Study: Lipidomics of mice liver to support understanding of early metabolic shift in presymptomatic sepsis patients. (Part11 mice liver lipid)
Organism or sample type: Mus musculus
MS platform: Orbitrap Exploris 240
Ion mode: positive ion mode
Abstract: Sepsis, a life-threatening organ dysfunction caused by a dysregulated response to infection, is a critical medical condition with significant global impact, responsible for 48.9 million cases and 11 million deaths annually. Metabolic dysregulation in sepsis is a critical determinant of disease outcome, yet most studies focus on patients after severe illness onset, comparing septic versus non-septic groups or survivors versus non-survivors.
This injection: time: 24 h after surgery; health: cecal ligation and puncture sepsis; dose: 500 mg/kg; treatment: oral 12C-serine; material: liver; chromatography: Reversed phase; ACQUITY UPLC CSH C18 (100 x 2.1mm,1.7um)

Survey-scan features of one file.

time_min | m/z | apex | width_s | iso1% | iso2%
15.99 | 741.653 | 2.3e5 | 7 | - | -
15.99 | 245.099 | 1.5e5 | 10 | - | -
15.99 | 730.533 | 1.4e5 | 6 | - | -
15.99 | 897.664 | 1.3e5 | 3 | - | -
15.99 | 350.254 | 1.2e5 | 8 | - | -
16.00 | 941.835 | 9.1e5 | 5 | 39 | -
16.00 | 905.699 | 8.3e5 | 5 | 71 | 26
16.00 | 361.366 | 3.3e5 | 138 | - | -
16.02 | 720.873 | 1.6e5 | 9 | - | -
16.03 | 1005.867 | 9.3e5 | 5 | 51 | 18
16.03 | 979.773 | 3.4e5 | 5 | 68 | -
16.03 | 908.551 | 1.4e5 | 6 | - | -
16.04 | 970.734 | 7.2e5 | 5 | 50 | 22
16.04 | 991.851 | 4.9e5 | 5 | 53 | -
16.04 | 799.679 | 4.2e5 | 4 | 49 | -
16.04 | 908.770 | 3.2e5 | 4 | 71 | -
16.04 | 1030.879 | 3.0e5 | 5 | 81 | -
16.04 | 995.743 | 2.8e5 | 4 | - | -
16.04 | 840.124 | 2.0e5 | 4 | - | -
16.04 | 739.548 | 1.9e5 | 7 | - | -
16.04 | 753.062 | 1.8e5 | 9 | 74 | -
16.04 | 913.726 | 1.8e5 | 4 | - | -
16.04 | 682.179 | 1.6e5 | 6 | - | -
16.04 | 732.546 | 1.3e5 | 7 | - | -
16.04 | 760.057 | 1.3e5 | 5 | - | -
16.04 | 1017.867 | 1.3e5 | 3 | - | -
16.04 | 654.332 | 1.2e5 | 5 | - | -
16.05 | 794.723 | 1.0e6 | 5 | 58 | -
16.05 | 824.770 | 4.5e5 | 6 | 50 | -
16.05 | 815.652 | 1.8e5 | 4 | - | -
16.05 | 810.755 | 1.7e5 | 4 | - | -
16.05 | 272.944 | 1.7e5 | 9 | - | -
16.05 | 935.790 | 1.4e5 | 5 | - | -
16.05 | 1352.373 | 1.3e5 | 3 | - | -
16.06 | 768.708 | 5.8e5 | 9 | 70 | -
16.06 | 851.788 | 3.6e5 | 5 | - | -
16.06 | 910.785 | 3.5e5 | 6 | - | -
16.06 | 721.578 | 2.9e5 | 3 | - | -
16.06 | 836.768 | 2.5e5 | 5 | 79 | -
16.06 | 695.021 | 1.8e5 | 4 | - | -
16.06 | 915.740 | 1.7e5 | 3 | - | -
16.06 | 700.427 | 1.4e5 | 8 | - | -
16.08 | 764.571 | 2.1e5 | 5 | - | -
16.08 | 760.463 | 2.0e5 | 11 | - | -
16.08 | 643.151 | 1.8e5 | 3 | - | -
16.08 | 332.331 | 1.5e5 | 5 | - | -
16.09 | 701.859 | 2.8e5 | 4 | - | -
16.09 | 861.769 | 2.5e5 | 10 | - | -
16.09 | 558.422 | 1.8e5 | 11 | - | -
16.10 | 616.463 | 2.7e5 | 11 | - | -
16.10 | 344.228 | 2.2e5 | 12 | - | -
16.10 | 470.369 | 1.9e5 | 12 | - | -
16.11 | 723.533 | 2.5e5 | 10 | - | -
16.12 | 944.850 | 3.2e5 | 5 | - | -
16.13 | 975.821 | 7.8e5 | 11 | - | -
16.13 | 946.717 | 7.6e5 | 5 | - | -
16.13 | 936.687 | 6.4e5 | 7 | - | -
16.14 | 873.884 | 1.2e6 | 3 | - | -
16.14 | 913.799 | 1.1e6 | 5 | - | -
16.14 | 873.684 | 7.9e5 | 3 | - | -
16.14 | 886.784 | 7.6e5 | 6 | 84 | -
16.14 | 962.703 | 6.7e5 | 5 | 86 | -
16.14 | 218.195 | 4.9e5 | 4 | - | -
16.14 | 694.518 | 4.4e5 | 5 | - | -
16.14 | 227.451 | 4.4e5 | 5 | - | -
16.14 | 512.416 | 3.2e5 | 49 | - | -
16.15 | 968.863 | 1.0e6 | 5 | 84 | -
16.15 | 664.457 | 5.3e5 | 7 | - | -
16.15 | 935.683 | 4.9e5 | 6 | - | -
16.15 | 468.389 | 4.4e5 | 12 | - | -
16.15 | 224.699 | 3.3e5 | 3 | - | -
16.16 | 203.086 | 1.4e6 | 6 | - | -
16.16 | 971.730 | 1.2e6 | 5 | 58 | -
16.16 | 982.876 | 1.1e6 | 7 | - | -
16.16 | 700.596 | 4.6e5 | 7 | - | -
16.17 | 961.699 | 4.2e5 | 4 | - | -
16.19 | 938.816 | 5.4e5 | 3 | - | -
16.20 | 966.846 | 1.3e6 | 5 | 63 | -
16.20 | 1004.863 | 1.3e6 | 4 | 66 | -
16.20 | 901.727 | 8.4e5 | 3 | 66 | -
16.20 | 977.834 | 6.2e5 | 3 | - | -
16.20 | 782.722 | 5.3e5 | 10 | 56 | -
16.20 | 917.701 | 4.6e5 | 3 | - | -
16.20 | 556.442 | 2.9e5 | 20 | - | -
16.20 | 394.353 | 1.8e5 | 11 | - | -
16.20 | 332.331 | 1.3e5 | 12 | - | -
16.21 | 953.758 | 1.1e6 | 5 | 59 | -
16.21 | 969.731 | 8.4e5 | 5 | 74 | -
16.21 | 990.849 | 5.8e5 | 4 | 64 | -
16.21 | 808.738 | 3.8e5 | 5 | - | -
16.21 | 787.678 | 2.5e5 | 5 | - | -
16.21 | 356.909 | 1.7e5 | 11 | - | -
16.22 | 838.785 | 2.8e5 | 6 | - | -
16.22 | 708.512 | 2.6e5 | 13 | - | -
16.22 | 995.745 | 1.8e5 | 3 | 44 | -
16.22 | 979.774 | 1.7e5 | 5 | 64 | -
16.22 | 1030.879 | 1.7e5 | 3 | 66 | -
16.22 | 720.874 | 1.7e5 | 9 | - | -
16.22 | 865.804 | 1.4e5 | 5 | - | -
16.22 | 584.473 | 1.3e5 | 11 | - | -
16.23 | 813.694 | 1.5e5 | 5 | 70 | -
16.24 | 839.709 | 5.8e5 | 5 | 54 | 16
16.24 | 891.820 | 3.7e5 | 5 | 29 | -
16.24 | 706.586 | 1.7e5 | 11 | - | -
16.24 | 224.956 | 1.4e5 | 11 | - | -
16.25 | 855.684 | 2.9e5 | 5 | 65 | -
16.25 | 781.580 | 1.7e5 | 11 | - | -
16.26 | 881.699 | 1.1e6 | 5 | 54 | 25
16.26 | 917.836 | 1.1e6 | 5 | 33 | 8
16.26 | 817.609 | 1.3e5 | 8 | - | -
16.27 | 891.741 | 1.4e6 | 5 | 60 | 18
16.27 | 907.715 | 8.2e5 | 5 | 62 | 29
16.27 | 245.100 | 1.8e5 | 11 | - | -
16.27 | 722.583 | 1.7e5 | 11 | - | -
16.29 | 951.820 | 1.4e6 | 5 | - | -
16.29 | 955.773 | 1.1e6 | 5 | 72 | 26
16.29 | 1006.879 | 9.6e5 | 5 | 64 | 28
16.29 | 972.751 | 6.0e5 | 5 | 45 | 16
16.29 | 705.583 | 4.2e5 | 13 | - | -
16.29 | 992.864 | 4.1e5 | 5 | 76 | 41
16.29 | 216.923 | 2.4e5 | 11 | - | -
16.29 | 424.897 | 1.4e5 | 11 | - | -
16.30 | 981.789 | 3.4e5 | 5 | 59 | 23
16.30 | 1032.895 | 2.6e5 | 5 | 84 | -
16.30 | 997.761 | 2.5e5 | 5 | 78 | 33
16.30 | 224.128 | 1.8e5 | 13 | - | -
16.30 | 1018.879 | 1.4e5 | 9 | 63 | -
16.30 | 294.939 | 1.3e5 | 8 | - | -
16.31 | 969.864 | 2.3e5 | 4 | - | -
16.31 | 223.064 | 1.4e5 | 11 | - | -
16.32 | 912.801 | 5.4e5 | 5 | 71 | -
16.32 | 917.757 | 2.5e5 | 5 | 64 | -
16.33 | 704.516 | 1.4e5 | 5 | - | -
16.33 | 267.003 | 1.2e5 | 11 | - | -
16.33 | 759.675 | 1.2e5 | 8 | - | -
16.34 | 764.572 | 1.6e5 | 11 | - | -
16.34 | 521.328 | 1.3e5 | 11 | - | -
16.35 | 884.854 | 8.0e5 | 3 | - | -
16.35 | 833.747 | 7.2e5 | 4 | - | -
16.35 | 855.813 | 6.6e5 | 4 | 72 | -
16.35 | 870.830 | 4.4e5 | 4 | - | -
16.35 | 526.432 | 3.5e5 | 290 | - | -
16.35 | 899.875 | 3.0e5 | 3 | 69 | -
16.35 | 849.724 | 2.7e5 | 3 | - | -
16.35 | 913.893 | 2.5e5 | 3 | - | -
16.35 | 600.468 | 2.1e5 | 11 | - | -
16.35 | 662.498 | 2.1e5 | 3 | - | -
16.35 | 902.742 | 1.9e5 | 3 | - | -
16.35 | 272.945 | 1.8e5 | 11 | - | -
16.35 | 817.668 | 1.5e5 | 4 | - | -
16.35 | 414.868 | 1.1e5 | 9 | - | -
16.36 | 827.710 | 1.1e6 | 5 | 58 | -
16.36 | 879.819 | 8.1e5 | 6 | 32 | -
16.36 | 843.683 | 4.2e5 | 4 | 67 | -
16.36 | 801.694 | 3.7e5 | 5 | 57 | -
16.36 | 390.401 | 1.6e5 | 6 | - | -
16.36 | 533.280 | 1.6e5 | 11 | - | -
16.36 | 636.479 | 1.4e5 | 8 | - | -
16.36 | 750.556 | 1.4e5 | 10 | - | -
16.37 | 864.800 | 5.9e5 | 4 | 61 | 33
16.37 | 710.395 | 2.6e5 | 11 | - | -
16.38 | 852.798 | 5.8e5 | 7 | 54 | -
16.38 | 558.421 | 2.5e5 | 9 | - | -
16.38 | 662.832 | 2.1e5 | 7 | - | -
16.40 | 796.739 | 1.2e6 | 6 | 56 | -
16.40 | 344.228 | 2.0e5 | 11 | - | -
16.40 | 354.285 | 1.8e5 | 20 | - | -
16.41 | 937.700 | 4.6e5 | 5 | 94 | 78
16.41 | 752.557 | 4.5e5 | 5 | - | -
16.41 | 889.801 | 4.4e5 | 5 | - | -
16.41 | 570.458 | 4.0e5 | 14 | - | -
16.41 | 227.449 | 3.3e5 | 3 | - | -
16.41 | 740.221 | 2.7e5 | 8 | 91 | -
16.41 | 424.363 | 2.6e5 | 26 | - | -
16.41 | 528.411 | 2.5e5 | 31 | - | -
16.41 | 811.101 | 2.1e5 | 7 | - | -
16.42 | 947.737 | 1.1e6 | 7 | 68 | -
16.42 | 964.717 | 7.4e5 | 5 | 55 | -
16.42 | 438.379 | 5.0e5 | 11 | - | -
16.42 | 888.801 | 4.3e5 | 5 | - | -
16.42 | 218.699 | 3.2e5 | 4 | - | -
16.42 | 963.712 | 2.9e5 | 5 | - | -
16.42 | 432.281 | 2.5e5 | 7 | - | -
16.42 | 331.248 | 2.4e5 | 7 | - | -
16.42 | 759.231 | 2.3e5 | 5 | - | -
16.42 | 724.538 | 2.3e5 | 7 | - | -
16.42 | 868.643 | 2.2e5 | 7 | - | -
16.42 | 470.369 | 2.1e5 | 12 | - | -
16.42 | 628.499 | 2.0e5 | 9 | - | -
16.42 | 476.306 | 2.0e5 | 9 | - | -
16.42 | 610.185 | 1.8e5 | 7 | - | -
16.42 | 557.445 | 1.7e5 | 8 | - | -
16.43 | 203.086 | 9.7e5 | 5 | - | -
16.43 | 915.814 | 7.7e5 | 6 | - | -
16.43 | 970.877 | 6.2e5 | 5 | 64 | -
16.43 | 973.744 | 5.4e5 | 4 | 60 | -
16.43 | 757.691 | 3.5e5 | 11 | - | -
16.43 | 848.514 | 3.1e5 | 6 | - | -
16.43 | 992.738 | 2.9e5 | 7 | - | -
16.43 | 572.436 | 2.7e5 | 7 | - | -
16.43 | 388.254 | 2.6e5 | 6 | - | -
16.44 | 991.734 | 2.6e5 | 7 | - | -
16.44 | 274.274 | 1.8e5 | 168 | - | -
16.45 | 968.864 | 9.1e5 | 5 | 67 | -
16.45 | 948.749 | 5.9e5 | 4 | 50 | -
16.45 | 704.515 | 2.1e5 | 2 | - | -
16.46 | 804.490 | 1.8e5 | 274 | - | -
16.46 | 426.343 | 1.6e5 | 274 | - | -
16.46 | 716.437 | 1.5e5 | 274 | - | -
16.46 | 709.516 | 1.3e5 | 72 | - | -
16.46 | 728.659 | 1.3e5 | 19 | - | -
16.46 | 683.601 | 1.1e5 | 6 | - | -
16.48 | 224.128 | 1.6e5 | 39 | - | -
16.48 | 955.773 | 1.5e5 | 4 | 53 | -
16.48 | 1006.879 | 1.4e5 | 5 | 56 | -
16.49 | 971.747 | 1.3e5 | 3 | - | -
16.52 | 810.755 | 5.5e5 | 9 | 56 | 19
16.52 | 836.770 | 3.4e5 | 6 | 54 | -
16.52 | 866.817 | 3.1e5 | 9 | 62 | -
16.52 | 831.684 | 1.6e5 | 7 | 55 | -
16.52 | 980.861 | 1.5e5 | 6 | 54 | -
16.53 | 862.786 | 8.3e5 | 5 | 62 | 26
16.53 | 867.741 | 5.2e5 | 5 | 59 | 19
16.53 | 952.832 | 5.1e5 | 8 | 75 | -
16.53 | 815.710 | 3.3e5 | 7 | 56 | 26
16.53 | 957.789 | 3.0e5 | 6 | 66 | -
16.53 | 883.715 | 2.8e5 | 5 | 60 | 27
16.53 | 1008.894 | 2.3e5 | 6 | 77 | 35
16.53 | 841.726 | 2.1e5 | 5 | 55 | -
16.53 | 994.879 | 1.1e5 | 5 | 74 | -
16.54 | 888.802 | 9.2e5 | 5 | 64 | -
16.54 | 978.848 | 2.5e5 | 6 | 56 | -
16.54 | 973.763 | 2.3e5 | 6 | 59 | -
16.54 | 999.778 | 1.2e5 | 4 | 53 | -
16.55 | 893.757 | 5.8e5 | 6 | 66 | 20
16.55 | 909.731 | 3.3e5 | 6 | 65 | 31
16.55 | 705.583 | 3.1e5 | 107 | - | -
16.56 | 914.817 | 3.6e5 | 5 | 71 | -
16.56 | 935.746 | 1.3e5 | 4 | - | -
16.56 | 936.750 | 1.3e5 | 5 | - | -
16.57 | 919.773 | 2.2e5 | 5 | 65 | -
16.58 | 706.586 | 1.5e5 | 79 | - | -
16.64 | 278.893 | 2.1e5 | 133 | - | -
16.65 | 424.897 | 1.6e5 | 104 | - | -
16.65 | 356.910 | 1.4e5 | 71 | - | -
16.65 | 744.453 | 1.3e5 | 17 | - | -
16.65 | 382.316 | 1.2e5 | 62 | - | -
16.65 | 702.215 | 1.1e5 | 13 | - | -
16.66 | 892.832 | 1.0e6 | 5 | 53 | -
16.66 | 753.062 | 2.2e5 | 7 | - | -
16.66 | 811.603 | 2.1e5 | 6 | - | -
16.66 | 758.222 | 1.8e5 | 10 | - | -
16.66 | 755.556 | 1.6e5 | 4 | - | -
16.66 | 223.064 | 1.6e5 | 93 | - | -
16.66 | 665.499 | 1.5e5 | 12 | - | -
16.66 | 750.556 | 1.5e5 | 17 | - | -
16.66 | 463.131 | 1.2e5 | 9 | - | -
16.67 | 824.770 | 1.4e6 | 5 | 59 | 18
16.67 | 202.078 | 1.1e6 | 5 | 19 | -
16.67 | 871.715 | 1.0e6 | 5 | 59 | 21
16.67 | 917.828 | 4.0e5 | 5 | - | -
16.67 | 845.700 | 3.0e5 | 5 | 60 | -
16.67 | 708.512 | 3.0e5 | 39 | 43 | -
16.67 | 762.561 | 1.8e5 | 5 | - | -
16.67 | 966.731 | 1.7e5 | 3 | - | -
16.67 | 975.761 | 1.6e5 | 4 | - | -
16.67 | 672.411 | 1.6e5 | 27 | - | -
16.67 | 681.845 | 1.5e5 | 7 | - | -
16.67 | 765.060 | 1.5e5 | 6 | - | -
16.67 | 908.552 | 1.4e5 | 19 | - | -
16.67 | 891.816 | 1.4e5 | 5 | - | -
16.67 | 798.263 | 1.3e5 | 8 | 98 | -
16.67 | 602.449 | 1.3e5 | 53 | - | -
16.67 | 772.566 | 1.3e5 | 8 | - | -
16.67 | 758.567 | 1.2e5 | 9 | - | -
16.67 | 513.322 | 1.2e5 | 5 | - | -
16.67 | 521.327 | 1.2e5 | 21 | - | -
16.67 | 656.401 | 1.2e5 | 17 | - | -
16.68 | 880.832 | 1.0e6 | 5 | 55 | 15
16.68 | 829.725 | 7.0e5 | 5 | 70 | -
16.68 | 866.817 | 3.3e5 | 6 | 59 | -
16.68 | 943.844 | 2.6e5 | 6 | - | -
16.68 | 203.086 | 2.0e5 | 6 | - | -
16.68 | 440.358 | 1.8e5 | 274 | - | -
16.68 | 701.858 | 1.5e5 | 5 | - | -
16.68 | 686.505 | 1.4e5 | 6 | - | -
16.68 | 1042.769 | 1.4e5 | 6 | - | -
16.68 | 936.569 | 1.3e5 | 32 | - | -
16.69 | 984.895 | 1.2e6 | 4 | 68 | 33
16.69 | 933.788 | 9.7e5 | 4 | 69 | 29
16.69 | 949.761 | 6.3e5 | 5 | 58 | 29
16.69 | 970.879 | 4.3e5 | 5 | 75 | -
16.69 | 956.863 | 4.2e5 | 4 | 72 | -
16.69 | 720.540 | 1.9e5 | 5 | - | -
16.69 | 662.498 | 1.5e5 | 4 | - | -
16.69 | 743.546 | 1.5e5 | 7 | - | -
16.72 | 220.935 | 1.7e5 | 82 | - | -
16.72 | 272.944 | 1.6e5 | 97 | - | -
16.72 | 955.850 | 1.4e5 | 5 | - | -
16.81 | 838.786 | 3.1e5 | 9 | 62 | 18
16.81 | 843.742 | 2.0e5 | 7 | 58 | -
16.82 | 890.817 | 1.9e5 | 6 | 59 | -
16.82 | 864.800 | 1.5e5 | 8 | 59 | -
16.83 | 894.849 | 3.1e5 | 6 | 64 | 25
16.85 | 680.633 | 8.0e5 | 5 | 50 | 16
16.85 | 1332.317 | 3.3e5 | 3 | - | -
16.85 | 1026.996 | 1.9e5 | 3 | 81 | -
16.86 | 1354.251 | 6.3e5 | 5 | 91 | 53
16.86 | 696.607 | 4.4e5 | 5 | 46 | 18
16.86 | 1337.265 | 3.9e5 | 5 | - | -
16.86 | 703.709 | 2.3e5 | 3 | 47 | -
16.86 | 1316.296 | 2.1e5 | 3 | 82 | 43
16.86 | 774.691 | 2.0e5 | 19 | 31 | -
16.93 | 986.911 | 1.7e5 | 6 | 72 | 31
16.94 | 904.833 | 5.9e5 | 5 | 65 | -
16.94 | 930.849 | 3.8e5 | 5 | 56 | -
16.94 | 909.788 | 3.4e5 | 5 | 76 | 25
16.94 | 960.895 | 3.2e5 | 5 | 73 | 27
16.94 | 935.804 | 2.5e5 | 5 | 52 | -
16.94 | 925.763 | 2.0e5 | 5 | 60 | -
16.94 | 951.778 | 1.2e5 | 4 | 70 | -
16.95 | 852.801 | 6.1e5 | 5 | 61 | 21
16.95 | 908.864 | 4.2e5 | 5 | 50 | 17
16.95 | 878.817 | 4.1e5 | 5 | 61 | -
16.95 | 857.757 | 3.9e5 | 5 | 60 | 28
16.95 | 883.772 | 2.8e5 | 4 | 52 | -
16.95 | 934.878 | 2.3e5 | 5 | 63 | -
16.95 | 873.731 | 2.1e5 | 4 | 59 | -
16.95 | 899.744 | 1.1e5 | 5 | 82 | -
17.08 | 866.817 | 1.4e5 | 8 | 57 | -
17.20 | 880.832 | 4.5e5 | 5 | 65 | 21
17.20 | 936.895 | 2.7e5 | 5 | 63 | 22
17.20 | 885.788 | 2.5e5 | 5 | 65 | -
17.22 | 901.762 | 1.4e5 | 5 | 51 | -
17.22 | 922.881 | 1.2e5 | 6 | 61 | -
17.44 | 908.863 | 2.9e5 | 5 | 65 | -
17.44 | 913.820 | 1.7e5 | 5 | 78 | -
17.45 | 964.927 | 1.8e5 | 6 | 82 | 26
17.52 | 922.880 | 1.3e5 | 9 | 56 | -
17.66 | 936.895 | 1.4e5 | 8 | 70 | -
17.67 | 992.958 | 1.2e5 | 7 | 61 | -
17.74 | 950.910 | 1.2e5 | 7 | 60 | -
17.99 | 772.568 | 1.1e5 | 22 | - | -
18.59 | 716.519 | 1.3e5 | 11 | - | -
18.60 | 757.555 | 1.2e5 | 4 | - | -
18.62 | 473.377 | 1.5e5 | 141 | - | -
18.67 | 782.084 | 1.6e5 | 43 | - | -
18.71 | 540.447 | 1.6e5 | 274 | - | -
18.73 | 984.727 | 1.1e5 | 10 | - | -
18.75 | 459.362 | 1.3e5 | 155 | - | -
18.82 | 549.507 | 1.3e5 | 204 | - | -
18.82 | 760.224 | 1.2e5 | 8 | - | -
18.87 | 739.550 | 1.2e5 | 34 | - | -
18.89 | 548.504 | 3.4e5 | 289 | - | -
18.97 | 731.536 | 1.3e5 | 22 | - | -
19.06 | 836.621 | 1.5e5 | 5 | - | -
19.09 | 1006.720 | 1.3e5 | 271 | - | -
19.16 | 894.662 | 1.2e5 | 21 | - | -
19.21 | 338.342 | 2.3e5 | 256 | - | -
19.29 | 869.147 | 1.3e5 | 122 | - | -
19.29 | 817.609 | 1.3e5 | 56 | - | -
19.39 | 985.231 | 1.1e5 | 91 | - | -
19.41 | 695.023 | 1.3e5 | 171 | - | -
19.59 | 789.577 | 1.2e5 | 29 | - | -
19.62 | 228.105 | 8.8e5 | 189 | - | -
19.66 | 371.241 | 7.1e5 | 248 | - | -
19.66 | 277.910 | 1.6e5 | 206 | - | -
19.78 | 748.544 | 1.2e5 | 59 | - | -
19.90 | 584.473 | 1.3e5 | 274 | - | -
19.98 | 294.939 | 2.5e5 | 186 | - | -
20.07 | 898.168 | 1.3e5 | 66 | - | -
20.26 | 701.527 | 1.8e5 | 93 | - | -
20.29 | 685.436 | 2.1e5 | 288 | - | -
20.36 | 687.508 | 1.2e5 | 7 | - | -
20.36 | 686.440 | 1.2e5 | 273 | - | -
20.39 | 245.100 | 2.3e5 | 257 | - | -
20.39 | 778.915 | 1.2e5 | 48 | - | -
20.57 | 372.244 | 1.5e5 | 247 | - | -
20.59 | 243.942 | 2.4e5 | 208 | - | -
20.59 | 810.603 | 1.5e5 | 39 | - | -
20.61 | 721.579 | 3.7e5 | 275 | - | -
20.63 | 607.458 | 1.2e5 | 16 | - | -
20.65 | 722.582 | 1.9e5 | 273 | - | -
20.69 | 774.563 | 1.3e5 | 12 | - | -
20.71 | 733.546 | 1.2e5 | 32 | - | -
20.72 | 743.545 | 1.3e5 | 22 | - | -
20.74 | 745.548 | 1.3e5 | 19 | - | -
20.75 | 216.923 | 4.8e5 | 249 | - | -
20.88 | 730.533 | 1.2e5 | 31 | - | -
20.91 | 1014.252 | 1.2e5 | 25 | - | -
20.93 | 345.898 | 1.4e5 | 158 | - | -
20.95 | 218.920 | 1.8e5 | 161 | - | -
20.96 | 390.401 | 1.3e5 | 173 | - | -
20.98 | 420.885 | 2.6e5 | 93 | - | -
20.98 | 488.873 | 2.2e5 | 72 | - | -
20.98 | 624.847 | 2.0e5 | 7 | - | -
20.98 | 332.331 | 1.8e5 | 58 | - | -
20.98 | 569.434 | 1.6e5 | 75 | - | -
20.99 | 304.300 | 3.5e5 | 68 | 26 | -
20.99 | 217.105 | 2.6e5 | 21 | - | -
